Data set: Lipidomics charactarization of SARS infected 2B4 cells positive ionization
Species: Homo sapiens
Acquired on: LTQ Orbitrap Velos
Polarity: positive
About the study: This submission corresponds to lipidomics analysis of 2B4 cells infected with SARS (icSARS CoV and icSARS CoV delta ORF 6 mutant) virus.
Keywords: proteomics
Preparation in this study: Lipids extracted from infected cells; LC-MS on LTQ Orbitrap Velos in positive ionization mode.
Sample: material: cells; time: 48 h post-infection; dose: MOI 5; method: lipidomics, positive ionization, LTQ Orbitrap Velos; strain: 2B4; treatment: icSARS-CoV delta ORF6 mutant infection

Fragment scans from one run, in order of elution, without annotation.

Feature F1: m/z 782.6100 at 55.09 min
mz,intensity
184.012,30
363.281,21
391.329,36
392.285,100
420.309,85
599.531,10
602.623,10
641.603,33
723.526,57
764.625,26

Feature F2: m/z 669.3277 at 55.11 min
mz,intensity
277.241,6
283.223,4
295.219,58
311.262,5
339.927,19
544.553,4
612.529,7
613.457,33
650.661,50
652.033,100

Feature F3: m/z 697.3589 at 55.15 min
mz,intensity
305.240,15
311.206,2
323.278,100
339.960,25
573.426,3
599.625,2
640.706,1
641.498,11
679.039,7
680.219,96

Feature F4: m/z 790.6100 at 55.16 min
mz,intensity
184.043,100
185.024,14
186.025,3
605.597,19
649.547,8
731.635,2
747.615,2
772.684,1

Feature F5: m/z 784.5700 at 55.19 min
mz,intensity
184.004,100
392.272,24
393.279,28
420.296,11
421.315,20
622.652,14
643.622,35
724.531,34
725.541,27
766.646,25

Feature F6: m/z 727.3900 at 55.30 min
mz,intensity
333.415,21
335.319,19
341.984,20
351.401,99
352.330,47
353.388,58
364.344,23
668.576,24
709.837,24
710.487,100

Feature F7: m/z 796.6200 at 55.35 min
mz,intensity
183.983,70
604.591,6
616.596,100
617.250,5
618.589,12
634.638,49
655.554,54
736.570,4
737.547,48
753.548,6

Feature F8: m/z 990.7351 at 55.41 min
mz,intensity
579.950,28
648.750,35
666.705,34
689.733,22
717.820,27
795.965,24
810.147,30
854.688,29
973.010,94
973.847,100

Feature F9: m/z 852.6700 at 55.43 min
mz,intensity
184.039,100
185.044,8
579.546,4
653.601,7
710.669,8
711.667,70
792.649,3
793.635,4
794.641,5
835.540,9

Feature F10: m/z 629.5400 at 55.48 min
mz,intensity
264.258,23
271.228,20
289.221,20
341.301,100
342.298,37
343.292,22
345.260,58
555.625,13
610.649,12
611.624,39

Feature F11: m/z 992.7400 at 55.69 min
mz,intensity
635.674,15
663.690,22
668.627,16
830.771,15
845.449,14
856.671,85
915.275,13
974.905,100
975.796,99
992.739,71

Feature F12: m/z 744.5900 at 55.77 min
mz,intensity
184.000,100
339.263,2
364.233,2
378.253,6
392.274,6
406.292,11
420.320,4
504.345,8
603.561,87
726.588,5

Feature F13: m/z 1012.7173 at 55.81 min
mz,intensity
646.368,1
850.668,22
851.670,1
1012.718,100

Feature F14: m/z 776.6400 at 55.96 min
mz,intensity
184.014,100
185.005,28
186.014,10
385.277,33
390.282,19
392.287,96
591.563,26
635.623,26
652.715,10
758.601,17

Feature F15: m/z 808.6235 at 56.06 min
mz,intensity
111.067,7
137.964,7
184.072,100
280.001,6
282.048,7
368.354,6
389.300,38
478.255,6
549.917,7
683.665,8

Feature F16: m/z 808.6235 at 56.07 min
mz,intensity
184.019,16
389.308,31
392.291,12
417.343,5
420.317,100
628.656,9
646.662,4
667.647,12
749.552,15
790.641,15

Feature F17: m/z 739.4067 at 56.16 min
mz,intensity
265.230,3
339.995,19
347.384,27
365.357,100
378.291,3
379.289,2
603.570,3
614.711,3
721.717,8
722.420,41

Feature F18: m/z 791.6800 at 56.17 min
mz,intensity
184.010,100
184.990,26
186.009,9
605.593,5
606.569,44
650.542,8
748.567,1
772.732,2
773.718,10
791.672,2

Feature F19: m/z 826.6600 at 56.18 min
mz,intensity
184.038,100
184.869,5
504.371,4
627.578,58
641.746,2
685.681,48
767.577,4
768.699,2
770.642,2
808.613,3

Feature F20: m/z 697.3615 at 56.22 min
mz,intensity
305.257,21
311.329,4
323.283,100
339.969,23
573.579,4
599.572,1
641.500,13
678.677,7
680.214,96
681.146,1

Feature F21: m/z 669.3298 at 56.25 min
mz,intensity
253.998,4
277.282,7
295.282,57
311.373,4
340.048,18
544.521,5
613.511,29
650.717,100
651.703,81
652.324,67

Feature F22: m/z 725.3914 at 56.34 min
mz,intensity
333.306,29
339.948,20
351.310,100
361.224,5
362.302,5
364.227,21
365.234,16
666.471,5
707.701,17
708.362,58

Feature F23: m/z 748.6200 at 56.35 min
mz,intensity
184.027,100
184.937,5
186.047,1
364.258,17
385.234,6
510.475,2
605.699,1
606.738,1
607.595,14
730.648,3

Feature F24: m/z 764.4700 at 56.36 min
mz,intensity
95.085,4
97.100,3
109.100,2
111.116,2
184.072,100
185.075,21
186.076,12
322.011,4
492.936,1
640.592,3

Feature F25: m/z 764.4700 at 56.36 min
mz,intensity
184.034,43
185.043,11
321.996,19
389.400,11
390.410,39
407.450,32
408.411,100
623.541,18
640.674,11
747.479,36

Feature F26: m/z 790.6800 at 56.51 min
mz,intensity
184.012,100
185.010,14
186.019,1
605.564,56
606.209,2
649.550,8
731.584,1
747.603,1
771.753,1
772.697,7

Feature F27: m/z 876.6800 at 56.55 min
mz,intensity
183.983,100
526.337,5
566.505,4
577.553,21
603.545,8
691.658,5
735.744,13
745.684,3
817.704,5
859.809,5

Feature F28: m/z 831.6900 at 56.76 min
mz,intensity
184.023,100
185.019,10
186.012,4
668.637,5
669.712,29
705.607,3
772.619,2
773.633,2
813.701,29
814.441,1

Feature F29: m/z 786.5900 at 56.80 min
mz,intensity
184.020,100
184.827,3
390.256,2
391.277,2
392.246,2
447.359,2
522.389,2
624.648,12
645.637,17
768.668,2

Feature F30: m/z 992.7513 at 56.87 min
mz,intensity
650.760,11
663.823,2
668.700,100
829.782,2
830.694,35
856.563,3
887.507,2
974.810,12
975.881,8
984.379,2

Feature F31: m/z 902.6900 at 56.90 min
mz,intensity
183.978,100
552.427,2
592.548,5
603.587,9
719.707,4
761.757,13
766.682,2
842.742,6
843.718,30
885.820,3

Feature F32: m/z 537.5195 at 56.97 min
mz,intensity
127.068,12
141.074,18
155.091,25
169.102,17
225.192,40
239.179,13
263.250,27
281.216,100
297.251,30
520.016,51

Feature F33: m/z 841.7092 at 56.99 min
mz,intensity
183.996,100
184.971,1
339.924,2
656.578,11
700.640,3
717.654,6
718.711,2
781.526,3
782.678,3
823.713,29

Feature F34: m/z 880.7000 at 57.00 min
mz,intensity
184.018,100
184.993,29
186.010,9
579.647,3
593.495,3
739.775,4
749.661,2
793.594,2
862.644,2
863.664,10

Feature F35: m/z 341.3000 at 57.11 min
mz,intensity
81.084,19
95.084,28
97.087,33
109.068,24
111.139,17
123.094,18
249.297,16
266.243,22
267.233,60
285.252,100

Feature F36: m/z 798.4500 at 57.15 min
mz,intensity
184.048,59
185.015,7
423.435,18
424.447,57
459.281,10
657.638,11
738.623,19
739.594,13
780.802,13
781.493,100

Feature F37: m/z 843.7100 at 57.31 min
mz,intensity
184.009,100
185.007,22
186.007,5
459.305,1
505.236,3
718.671,3
784.599,2
824.771,17
825.746,27
843.705,1

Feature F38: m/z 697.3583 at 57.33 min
mz,intensity
305.311,22
311.241,4
323.292,98
339.983,22
411.337,15
573.587,7
599.515,2
641.605,7
678.749,15
680.167,100

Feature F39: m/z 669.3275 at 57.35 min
mz,intensity
277.204,4
283.196,2
295.204,38
311.298,4
339.925,11
545.498,3
613.452,5
650.651,100
651.656,60
652.310,38

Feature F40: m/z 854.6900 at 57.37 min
mz,intensity
184.033,100
184.985,7
592.539,1
655.611,3
712.679,1
713.688,16
794.651,7
795.629,4
836.590,2
837.615,2

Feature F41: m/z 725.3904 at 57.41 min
mz,intensity
333.313,23
339.948,18
351.319,100
361.265,5
362.314,5
364.228,17
365.228,12
666.576,5
707.406,13
708.331,58

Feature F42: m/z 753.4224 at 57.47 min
mz,intensity
265.238,1
339.979,18
361.361,34
362.246,2
379.357,100
380.046,4
392.288,8
393.289,5
735.724,9
736.413,37

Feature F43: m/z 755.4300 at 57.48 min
mz,intensity
340.012,15
341.977,18
361.373,35
363.353,28
379.376,100
380.366,52
381.375,74
392.318,18
614.640,17
738.271,98

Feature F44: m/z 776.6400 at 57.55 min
mz,intensity
184.038,100
185.010,10
186.014,3
385.281,11
387.281,3
390.299,7
392.293,28
591.576,7
635.636,5
758.576,6

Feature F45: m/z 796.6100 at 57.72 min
mz,intensity
184.073,100
264.280,17
265.272,11
459.296,10
615.717,38
616.696,34
633.739,14
634.688,14
655.617,50
737.611,80

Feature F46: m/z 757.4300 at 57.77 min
mz,intensity
183.995,20
362.377,19
363.355,23
379.358,24
380.362,54
381.370,100
697.471,37
698.491,23
739.671,21
740.401,63

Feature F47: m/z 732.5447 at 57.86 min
mz,intensity
184.013,100
341.278,8
364.231,8
369.309,2
392.271,40
393.293,6
394.284,3
420.315,10
591.548,11
714.590,10

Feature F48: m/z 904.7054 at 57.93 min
mz,intensity
184.000,100
592.593,10
605.697,4
721.763,5
763.746,13
768.612,7
782.602,2
845.702,3
886.736,5
887.832,4

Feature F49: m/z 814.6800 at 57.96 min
mz,intensity
183.995,100
184.964,8
629.519,19
634.648,2
673.584,6
691.682,2
755.518,9
795.895,3
796.674,14
797.665,4

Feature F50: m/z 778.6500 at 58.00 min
mz,intensity
104.106,1
124.999,1
146.981,10
184.072,100
185.076,23
186.076,10
371.044,4
387.286,1
614.618,2
654.611,54

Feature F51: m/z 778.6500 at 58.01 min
mz,intensity
184.007,31
185.004,8
371.024,4
387.264,15
390.297,3
392.279,36
637.570,8
654.644,100
655.652,11
760.600,7

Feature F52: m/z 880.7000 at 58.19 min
mz,intensity
184.021,100
185.016,14
579.637,4
621.499,7
739.660,18
749.660,4
793.612,4
798.761,8
821.738,5
863.692,7

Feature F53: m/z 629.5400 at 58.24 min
mz,intensity
264.215,23
267.224,7
271.221,8
289.199,8
341.248,100
342.267,48
343.267,27
345.265,30
611.643,11
612.611,21

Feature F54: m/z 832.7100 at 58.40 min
mz,intensity
184.024,5
281.016,3
355.051,13
356.050,2
503.111,2
668.733,11
669.729,29
670.692,100
671.391,5
814.877,3

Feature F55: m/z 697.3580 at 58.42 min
mz,intensity
305.297,16
311.328,3
323.267,84
339.987,22
573.549,6
599.478,3
641.509,7
678.720,17
680.157,100
680.914,4

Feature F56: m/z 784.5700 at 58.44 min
mz,intensity
184.005,100
390.254,15
392.269,31
393.311,12
446.331,18
448.336,11
643.614,10
724.521,13
725.524,29
766.591,15

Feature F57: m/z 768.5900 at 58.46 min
mz,intensity
183.998,31
341.371,1
627.542,100
628.154,5
709.542,18
725.549,2

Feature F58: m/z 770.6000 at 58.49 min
mz,intensity
184.018,100
184.874,6
504.445,4
627.575,4
628.593,6
629.564,76
711.563,28
727.587,6
752.710,3
753.648,3

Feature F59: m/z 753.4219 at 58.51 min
mz,intensity
339.977,19
361.342,33
362.278,2
379.357,100
390.370,1
392.271,7
393.340,6
734.364,1
735.584,7
736.405,36

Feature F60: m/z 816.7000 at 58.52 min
mz,intensity
184.044,100
185.023,13
631.683,1
797.744,6
798.732,24
